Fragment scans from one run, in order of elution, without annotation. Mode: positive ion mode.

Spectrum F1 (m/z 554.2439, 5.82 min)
ions:
  554.242: 100
  536.232: 19
  396.872: 12
  518.227: 10
  322.956: 9
  256.896: 9
  297.118: 9
  274.974: 8
  433.527: 8
  208.954: 8
  468.025: 8
  186.902: 8
  216.920: 8
  465.226: 7
  474.025: 7
  262.112: 7
  349.939: 7
  429.797: 7
  446.257: 7
  483.159: 7
  271.989: 7
  481.170: 7
  348.923: 7
  284.131: 7
  416.505: 7
  419.842: 7
  193.152: 7
  427.206: 7

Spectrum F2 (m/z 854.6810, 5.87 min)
ions:
  129.101: 100
  120.079: 52
  174.055: 42
  410.178: 31
  283.146: 31
  453.225: 30
  239.116: 30
  574.865: 29
  249.125: 28
  622.022: 28
  143.086: 28
  288.103: 28
  318.132: 28
  343.139: 27
  155.078: 27
  243.135: 27
  102.053: 27
  622.378: 26
  824.976: 26
  825.489: 26
  231.097: 26
  252.124: 26
  707.327: 24
  730.907: 24
  731.816: 24
  187.141: 23
  773.975: 23
  211.145: 23

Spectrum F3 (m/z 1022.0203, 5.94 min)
ions:
  288.101: 100
  129.102: 84
  890.018: 82
  718.434: 81
  216.097: 75
  631.412: 65
  717.427: 64
  824.490: 62
  188.100: 55
  824.995: 49
  773.961: 46
  174.059: 45
  146.061: 41
  203.100: 40
  622.027: 39
  245.124: 38
  717.929: 37
  997.550: 37
  234.124: 35
  435.164: 35
  328.119: 34
  327.137: 33
  217.100: 33
  998.041: 31
  208.104: 31
  858.463: 31
  413.215: 31
  577.290: 31

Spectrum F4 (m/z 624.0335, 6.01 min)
ions:
  622.029: 100
  540.006: 14
  558.017: 4
  477.989: 4
  475.994: 3

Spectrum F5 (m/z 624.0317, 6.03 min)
ions:
  622.029: 100
  540.005: 12
  477.989: 5
  558.018: 4
  475.992: 4

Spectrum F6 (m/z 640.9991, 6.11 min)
ions:
  602.018: 100
  510.949: 43
  226.114: 36
  119.050: 35
  518.830: 34
  234.101: 34
  131.001: 33
  392.133: 33
  230.924: 33
  502.068: 33
  338.002: 32
  591.293: 32
  437.202: 31
  578.026: 31
  449.851: 30
  166.064: 29
  318.910: 29
  456.991: 29
  509.547: 29
  562.003: 29
  548.760: 29
  252.893: 29
  387.355: 29
  515.517: 29
  167.115: 28
  188.913: 28
  398.805: 28
  279.135: 28

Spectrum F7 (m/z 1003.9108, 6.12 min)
ions:
  120.079: 100
  136.075: 48
  233.126: 41
  129.102: 34
  998.503: 32
  703.355: 29
  498.222: 28
  133.063: 28
  249.120: 28
  330.149: 28
  947.986: 27
  866.960: 26
  245.095: 26
  237.124: 26
  286.117: 26
  201.122: 26
  243.131: 24
  270.109: 24
  315.161: 24
  911.441: 24
  805.907: 24
  411.182: 23
  215.137: 23
  173.127: 22
  251.099: 22
  977.374: 22
  998.568: 22
  228.129: 22

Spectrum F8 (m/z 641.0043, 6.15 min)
ions:
  540.005: 100
  602.024: 87
  622.028: 82
  167.122: 68
  537.494: 68
  159.095: 67
  466.274: 65
  315.196: 63
  385.923: 62
  449.234: 59
  186.967: 59
  480.123: 59
  168.103: 58
  219.133: 58
  240.142: 58
  500.927: 58
  637.794: 58
  603.039: 57
  612.842: 57
  101.127: 56
  179.050: 56
  404.360: 56
  414.193: 56
  319.842: 55
  236.161: 54
  518.195: 54
  195.880: 53
  493.312: 53

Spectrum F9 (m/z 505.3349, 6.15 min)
ions:
  505.334: 100
  138.976: 11
  206.922: 11
  311.947: 11
  413.330: 11
  290.955: 10
  492.981: 10
  170.980: 10
  216.873: 10
  471.787: 10
  391.825: 10
  407.938: 10
  316.930: 9
  337.827: 9
  378.923: 9
  394.141: 9
  410.023: 9
  445.320: 9
  208.049: 8
  456.213: 8
  323.235: 8
  342.223: 8
  471.873: 8
  295.905: 8
  305.847: 8
  455.287: 8
  330.145: 8
  357.944: 8

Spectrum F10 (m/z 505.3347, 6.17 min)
ions:
  505.331: 100
  423.127: 16
  468.202: 12
  195.073: 12
  426.733: 12
  439.518: 12
  384.076: 12
  364.343: 11
  232.919: 11
  331.240: 11
  428.515: 11
  403.849: 11
  443.194: 11
  205.103: 10
  248.005: 10
  374.972: 10
  305.127: 10
  339.853: 9
  389.237: 9
  426.194: 9
  441.189: 9
  159.011: 9
  416.830: 9
  279.145: 9
  326.108: 9
  341.013: 9
  411.843: 9
  417.923: 9

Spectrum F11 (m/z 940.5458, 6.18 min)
ions:
  120.080: 100
  129.100: 84
  215.138: 44
  237.124: 38
  348.153: 32
  256.092: 29
  159.093: 27
  653.679: 25
  136.076: 23
  261.120: 23
  816.424: 23
  890.754: 20
  121.084: 20
  201.121: 19
  233.127: 19
  444.258: 19
  260.102: 19
  251.103: 18
  533.322: 18
  219.151: 18
  263.101: 18
  300.129: 18
  436.212: 18
  920.446: 18
  604.256: 18
  231.099: 17
  173.124: 17
  855.082: 17

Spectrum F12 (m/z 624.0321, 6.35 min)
ions:
  622.029: 100
  540.005: 11
  558.016: 5
  477.989: 5

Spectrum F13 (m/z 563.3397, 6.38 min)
ions:
  563.336: 100
  357.883: 16
  132.063: 15
  453.543: 15
  450.002: 15
  489.210: 15
  314.179: 14
  554.270: 13
  493.927: 13
  500.445: 13
  518.816: 13
  331.211: 12
  334.943: 12
  424.975: 12
  505.344: 12
  217.935: 12
  387.222: 12
  352.893: 12
  368.243: 12
  421.824: 12
  505.332: 12
  556.127: 11
  253.108: 11
  332.319: 11
  466.975: 11
  101.952: 11
  359.138: 11
  551.168: 11

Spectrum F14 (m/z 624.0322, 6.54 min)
ions:
  622.028: 100
  540.004: 13
  477.990: 5
  558.017: 5
  475.994: 3
  413.978: 3

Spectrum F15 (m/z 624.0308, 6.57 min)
ions:
  622.028: 100
  540.005: 13
  477.989: 5
  558.015: 5
  624.034: 3
  393.969: 3

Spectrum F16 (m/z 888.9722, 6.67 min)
ions:
  129.100: 100
  120.078: 56
  136.076: 32
  235.106: 31
  622.023: 26
  110.068: 25
  240.136: 25
  226.115: 24
  199.072: 23
  205.097: 23
  173.092: 20
  202.117: 19
  231.102: 19
  716.888: 18
  227.097: 18
  132.083: 18
  584.302: 18
  787.404: 18
  187.082: 18
  201.126: 17
  829.477: 17
  102.056: 16
  659.335: 16
  260.139: 16
  665.314: 16
  243.129: 16
  511.222: 16
  388.151: 16

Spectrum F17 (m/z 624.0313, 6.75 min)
ions:
  622.029: 100
  540.005: 12
  477.989: 6
  558.017: 5
  393.970: 4

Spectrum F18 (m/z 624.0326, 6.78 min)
ions:
  622.029: 100
  540.006: 14
  477.987: 6
  558.015: 5
  393.971: 4
  475.995: 3
  624.033: 3

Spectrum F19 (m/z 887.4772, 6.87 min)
ions:
  129.102: 100
  136.075: 76
  120.079: 73
  329.166: 46
  214.119: 43
  159.090: 43
  244.125: 39
  143.116: 38
  215.133: 37
  577.323: 31
  103.056: 30
  274.117: 29
  299.176: 28
  155.077: 28
  189.088: 28
  253.119: 27
  387.154: 26
  224.102: 26
  199.182: 26
  874.477: 26
  101.068: 25
  169.136: 25
  187.106: 25
  310.092: 25
  264.161: 25
  457.245: 25
  233.121: 24
  294.148: 24

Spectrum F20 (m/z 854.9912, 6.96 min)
ions:
  136.073: 100
  129.102: 78
  120.081: 63
  159.089: 48
  201.126: 35
  104.052: 34
  127.051: 34
  251.105: 33
  110.069: 32
  269.119: 31
  300.156: 31
  240.127: 30
  438.247: 30
  214.118: 29
  230.148: 29
  622.022: 29
  198.130: 29
  215.139: 28
  373.174: 28
  693.304: 27
  212.139: 26
  304.094: 26
  710.312: 26
  186.087: 25
  171.147: 24
  173.129: 24
  243.134: 24
  155.078: 24

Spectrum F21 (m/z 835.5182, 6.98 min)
ions:
  136.074: 100
  129.102: 83
  120.079: 64
  159.087: 62
  110.067: 44
  183.146: 39
  102.055: 35
  240.099: 33
  240.147: 33
  687.416: 32
  197.126: 31
  199.109: 30
  169.131: 29
  215.138: 27
  187.146: 27
  185.090: 27
  533.313: 25
  261.119: 25
  219.077: 24
  619.378: 24
  137.076: 24
  258.104: 24
  529.265: 24
  337.216: 24
  221.127: 23
  283.169: 23
  200.141: 23
  195.079: 22

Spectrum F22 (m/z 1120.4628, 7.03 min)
ions:
  244.092: 100
  229.081: 43
  357.140: 43
  120.082: 37
  357.177: 36
  159.090: 29
  450.244: 28
  110.073: 25
  129.101: 24
  375.137: 22
  246.104: 22
  319.196: 21
  114.057: 21
  444.179: 21
  459.234: 20
  247.109: 20
  1061.119: 20
  361.161: 20
  408.166: 20
  554.291: 19
  226.079: 19
  471.232: 19
  231.091: 19
  235.107: 18
  146.060: 18
  261.153: 18
  387.186: 18
  622.032: 18

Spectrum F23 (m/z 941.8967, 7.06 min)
ions:
  129.101: 100
  136.076: 92
  120.079: 74
  885.476: 54
  159.090: 44
  187.146: 42
  91.052: 37
  330.133: 36
  228.130: 36
  185.162: 34
  137.077: 32
  474.246: 32
  217.135: 32
  110.072: 29
  384.160: 29
  429.261: 29
  284.085: 28
  343.191: 28
  157.127: 28
  259.110: 28
  641.358: 27
  300.124: 27
  213.088: 26
  227.116: 26
  261.122: 26
  345.149: 26
  214.115: 25
  748.433: 25

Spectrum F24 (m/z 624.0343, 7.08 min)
ions:
  622.028: 100
  540.006: 15
  558.016: 5
  477.989: 5
  475.993: 4
  455.986: 4
  624.033: 3
  393.972: 3
  413.977: 3

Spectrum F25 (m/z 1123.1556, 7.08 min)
ions:
  357.138: 100
  244.094: 88
  136.072: 73
  133.060: 53
  120.080: 46
  129.101: 42
  229.113: 41
  173.128: 40
  470.222: 39
  709.351: 35
  513.224: 34
  102.056: 33
  250.118: 33
  684.237: 33
  319.192: 32
  359.179: 31
  471.228: 30
  443.207: 30
  197.122: 30
  101.070: 29
  571.271: 29
  343.192: 29
  110.074: 28
  155.046: 28
  211.107: 28
  246.108: 28
  711.352: 28
  229.087: 27

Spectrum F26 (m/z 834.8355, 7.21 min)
ions:
  129.102: 100
  159.093: 43
  201.129: 30
  120.081: 29
  187.143: 28
  751.398: 25
  679.333: 25
  262.117: 22
  185.092: 22
  136.077: 21
  187.107: 20
  286.148: 20
  459.232: 20
  231.100: 20
  110.071: 20
  277.114: 20
  461.183: 20
  642.382: 20
  144.077: 19
  390.200: 19
  174.086: 19
  215.143: 19
  243.133: 19
  437.229: 19
  297.113: 18
  342.201: 18
  330.138: 18
  343.178: 18

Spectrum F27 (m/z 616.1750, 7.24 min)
ions:
  616.179: 100
  557.171: 60
  558.158: 38
  498.151: 15
  477.937: 13
  497.769: 13
  568.967: 13
  132.926: 12
  132.984: 12
  183.110: 12
  204.977: 12
  557.992: 12
  534.504: 12
  578.908: 11
  167.947: 11
  186.016: 11
  295.193: 11
  373.090: 11
  473.232: 11
  248.984: 11
  464.896: 11
  411.996: 11
  399.195: 10
  445.883: 10
  464.836: 10
  398.464: 10
  398.400: 10
  443.860: 10

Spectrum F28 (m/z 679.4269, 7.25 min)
ions:
  679.421: 100
  622.022: 39
  159.090: 16
  129.102: 15
  593.168: 14
  189.797: 14
  110.067: 13
  127.086: 13
  160.041: 13
  406.818: 13
  511.292: 13
  235.080: 13
  349.202: 13
  337.867: 12
  282.116: 12
  318.906: 12
  381.197: 12
  543.050: 12
  574.267: 12
  157.064: 12
  508.254: 12
  217.090: 12
  361.178: 12
  372.445: 12
  415.940: 12
  626.695: 12
  240.154: 12
  315.196: 12

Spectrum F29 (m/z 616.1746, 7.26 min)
ions:
  616.173: 100
  557.163: 38
  614.180: 17
  558.161: 13
  555.189: 9
  498.161: 7
  503.018: 7
  412.340: 7
  190.915: 7
  441.022: 7
  569.380: 7
  110.071: 7
  316.880: 6
  522.294: 6
  169.102: 6
  611.567: 6
  496.314: 6
  522.240: 6
  479.857: 6
  577.544: 6
  120.084: 6
  299.139: 6
  394.908: 6
  324.909: 6
  539.151: 6
  156.897: 6
  315.055: 6
  403.373: 6

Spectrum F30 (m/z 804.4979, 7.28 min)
ions:
  129.102: 100
  110.073: 47
  136.076: 38
  151.099: 30
  197.161: 28
  755.443: 28
  170.061: 27
  171.112: 27
  320.143: 26
  248.105: 25
  120.078: 24
  159.086: 24
  759.427: 24
  183.147: 24
  197.124: 23
  260.119: 23
  244.156: 23
  181.095: 23
  226.112: 22
  119.048: 22
  715.390: 22
  367.211: 21
  458.294: 21
  722.998: 21
  512.282: 21
  767.318: 20
  386.171: 20
  647.370: 20

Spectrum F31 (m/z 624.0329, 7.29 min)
ions:
  622.029: 100
  540.004: 16
  477.988: 8
  558.017: 7
  475.993: 4
  455.987: 3
  393.970: 3

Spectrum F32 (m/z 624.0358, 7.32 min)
ions:
  622.029: 100
  540.005: 12
  477.990: 5
  558.019: 4
  393.972: 4

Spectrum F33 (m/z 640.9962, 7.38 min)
ions:
  602.033: 100
  453.018: 44
  263.083: 42
  365.069: 41
  433.013: 41
  309.873: 40
  512.877: 38
  386.948: 37
  622.015: 37
  133.085: 37
  248.127: 37
  549.096: 37
  618.997: 37
  335.844: 35
  174.060: 35
  564.111: 35
  271.002: 34
  404.841: 34
  411.919: 34
  639.021: 34
  330.377: 33
  544.405: 33
  147.058: 33
  374.949: 32
  443.789: 32
  218.100: 31
  311.177: 31
  473.219: 31

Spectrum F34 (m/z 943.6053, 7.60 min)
ions:
  129.102: 100
  159.092: 62
  136.072: 60
  138.055: 56
  120.080: 49
  137.077: 48
  199.175: 38
  204.088: 31
  214.095: 31
  201.127: 31
  230.103: 28
  199.077: 27
  494.254: 27
  325.154: 26
  872.963: 26
  167.121: 26
  235.107: 26
  258.107: 26
  173.127: 25
  243.128: 25
  813.376: 25
  734.391: 25
  157.137: 25
  327.159: 25
  782.383: 25
  155.114: 24
  226.157: 24
  225.120: 23

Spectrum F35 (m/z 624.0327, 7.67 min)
ions:
  622.029: 100
  540.004: 11
  558.015: 6
  477.988: 4
  624.029: 4
  393.972: 4

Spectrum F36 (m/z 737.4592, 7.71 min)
ions:
  737.465: 100
  159.092: 30
  120.082: 27
  300.165: 21
  643.996: 21
  622.022: 19
  659.002: 19
  355.159: 18
  217.083: 17
  410.842: 17
  331.130: 16
  339.200: 16
  527.949: 15
  249.167: 15
  734.014: 15
  677.818: 15
  130.069: 14
  496.278: 14
  329.163: 14
  397.223: 14
  413.195: 14
  624.485: 14
  257.171: 14
  398.273: 14
  121.083: 13
  167.089: 13
  129.102: 13
  136.076: 13

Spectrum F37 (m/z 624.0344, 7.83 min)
ions:
  622.029: 100
  540.006: 15
  477.989: 6
  558.018: 6
  475.991: 3
  415.973: 3

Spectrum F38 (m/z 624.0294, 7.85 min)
ions:
  622.029: 100
  540.005: 16
  477.987: 7
  558.017: 5
  455.987: 4
  475.993: 4
  393.971: 4
  624.032: 3
  415.970: 3

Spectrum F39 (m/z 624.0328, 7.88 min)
ions:
  622.028: 100
  540.004: 12
  477.988: 5
  558.016: 4
  475.992: 3

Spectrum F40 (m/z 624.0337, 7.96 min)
ions:
  622.028: 100
  540.005: 12
  558.016: 6
  477.989: 5
  393.969: 4
  475.993: 3
  624.030: 3

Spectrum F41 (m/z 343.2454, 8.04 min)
ions:
  343.244: 100
  186.221: 12
  184.205: 6
  200.203: 3
  313.211: 3
  136.140: 2
  168.096: 2
  130.071: 2
  302.227: 2
  295.196: 2
  273.132: 2
  201.200: 2
  203.215: 2
  130.887: 2
  166.942: 2
  253.846: 2
  299.073: 2
  232.876: 2
  279.221: 2
  187.219: 2
  276.885: 2
  308.903: 2
  328.217: 2
  145.104: 2
  259.910: 2
  120.962: 2
  202.215: 2
  254.935: 2

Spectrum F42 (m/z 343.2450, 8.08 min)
ions:
  343.245: 100
  295.194: 5
  184.208: 4
  196.128: 3
  218.915: 3
  331.209: 3
  323.225: 2
  277.077: 2
  288.882: 2
  307.904: 2
  322.881: 2
  341.262: 2
  185.220: 2
  209.009: 2
  297.061: 2
  313.351: 2
  124.153: 2
  202.216: 2
  219.976: 2
  262.899: 2
  311.185: 2
  167.081: 2
  201.931: 2
  203.226: 2
  256.880: 2
  183.112: 2
  230.939: 2
  182.050: 2

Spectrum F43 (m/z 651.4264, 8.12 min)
ions:
  651.427: 100
  651.139: 1

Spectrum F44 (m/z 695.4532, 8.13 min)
ions:
  695.453: 100
  693.459: 1
  503.299: 1
  129.101: 1
  456.285: 1
  531.045: 1
  237.135: 1
  426.865: 1
  344.133: 1
  443.474: 1
  342.117: 1
  595.113: 1
  217.134: 1
  399.119: 1
  407.171: 1
  532.780: 1
  156.078: 1
  613.375: 1
  110.067: 1
  270.102: 1
  540.775: 1
  597.298: 1
  634.722: 1
  357.233: 1
  458.269: 1
  531.142: 1

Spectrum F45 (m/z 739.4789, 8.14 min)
ions:
  739.478: 100
  120.082: 3
  187.136: 1
  408.188: 1
  630.248: 1
  737.880: 1
  622.022: 1
  129.102: 1
  690.346: 1
  711.703: 1
  502.234: 1
  546.092: 1
  292.134: 1
  636.333: 1
  327.025: 1
  727.349: 1
  418.265: 1
  572.866: 1
  665.429: 1
  184.070: 1
  343.196: 1
  186.128: 1
  477.176: 1
  642.235: 1
  719.363: 1
  623.322: 1
  670.810: 1
  227.123: 1

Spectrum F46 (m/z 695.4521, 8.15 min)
ions:
  695.453: 100
  693.423: 1
  136.077: 1
  250.818: 1
  497.778: 1
  553.381: 1
  159.091: 1
  608.971: 1
  438.118: 1
  166.062: 1
  263.009: 1
  493.741: 1
  549.810: 1
  690.619: 1
  193.896: 1
  244.090: 1
  197.130: 1
  470.772: 1
  324.242: 1
  568.070: 1
  437.185: 1
  498.293: 1
  227.012: 1
  598.531: 1
  607.028: 1
  623.158: 1
  121.083: 1
  544.331: 1

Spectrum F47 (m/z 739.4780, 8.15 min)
ions:
  739.478: 100
  129.102: 4
  159.089: 3
  543.797: 3
  644.004: 3
  358.147: 2
  270.174: 2
  300.200: 2
  431.242: 2
  516.928: 2
  564.953: 2
  622.047: 2
  511.269: 2
  272.153: 2
  681.398: 2
  490.816: 2
  550.776: 2
  142.059: 2
  260.173: 2
  451.253: 2
  231.118: 2
  609.305: 2
  158.101: 2
  258.136: 2
  289.091: 2
  691.393: 2
  241.136: 2
  353.234: 2

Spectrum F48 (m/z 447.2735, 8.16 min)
ions:
  447.273: 100
  445.315: 19
  422.754: 16
  309.323: 11
  320.679: 11
  422.251: 11
  403.749: 10
  317.040: 10
  136.918: 10
  321.371: 9
  306.864: 9
  316.905: 9
  333.881: 9
  315.985: 9
  381.743: 9
  163.019: 8
  303.831: 8
  259.839: 8
  344.879: 8
  268.942: 8
  419.198: 8
  205.987: 8
  389.430: 8
  394.683: 8
  248.955: 8
  252.928: 8
  244.958: 8
  425.878: 8

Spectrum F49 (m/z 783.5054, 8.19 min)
ions:
  783.505: 100
  129.102: 14
  229.116: 11
  184.074: 9
  773.975: 8
  312.130: 8
  678.844: 8
  622.935: 7
  116.062: 7
  213.084: 7
  395.676: 7
  475.234: 7
  640.320: 7
  201.123: 7
  171.119: 7
  228.108: 7
  375.186: 7
  636.353: 7
  364.155: 7
  421.221: 7
  564.253: 7
  642.321: 7
  132.081: 7
  438.180: 7
  622.676: 7
  649.691: 7
  662.040: 7
  689.364: 7

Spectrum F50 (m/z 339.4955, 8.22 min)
ions:
  186.217: 100
  184.200: 71
  188.915: 52
  198.157: 50
  315.313: 50
  331.213: 49
  228.975: 45
  229.909: 45
  240.898: 45
  285.862: 45
  293.170: 45
  210.875: 44
  275.898: 44
  204.892: 43
  258.948: 43
  254.900: 43
  223.934: 42
  246.987: 42
  131.985: 41
  223.000: 41
  258.196: 41
  99.082: 40
  224.915: 40
  228.912: 40
  158.921: 40
  158.938: 40
  231.890: 40
  240.985: 40

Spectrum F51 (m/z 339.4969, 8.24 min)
ions:
  200.198: 100
  331.211: 50
  184.204: 43
  251.875: 43
  186.220: 42
  137.019: 34
  248.908: 33
  186.919: 32
  191.873: 32
  178.103: 31
  177.008: 31
  290.931: 30
  287.935: 29
  103.076: 27
  120.095: 27
  257.161: 27
  303.034: 27
  323.225: 27
  224.021: 26
  236.881: 26
  296.865: 26
  86.932: 25
  193.991: 25
  278.823: 25
  295.198: 25
  286.913: 24
  234.839: 24
  324.285: 24

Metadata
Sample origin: Mus musculus
Mass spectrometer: maXis
Preparation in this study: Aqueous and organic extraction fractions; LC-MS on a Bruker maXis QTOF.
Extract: aqueous
Title: Mouse dataset
Keywords: Mouse
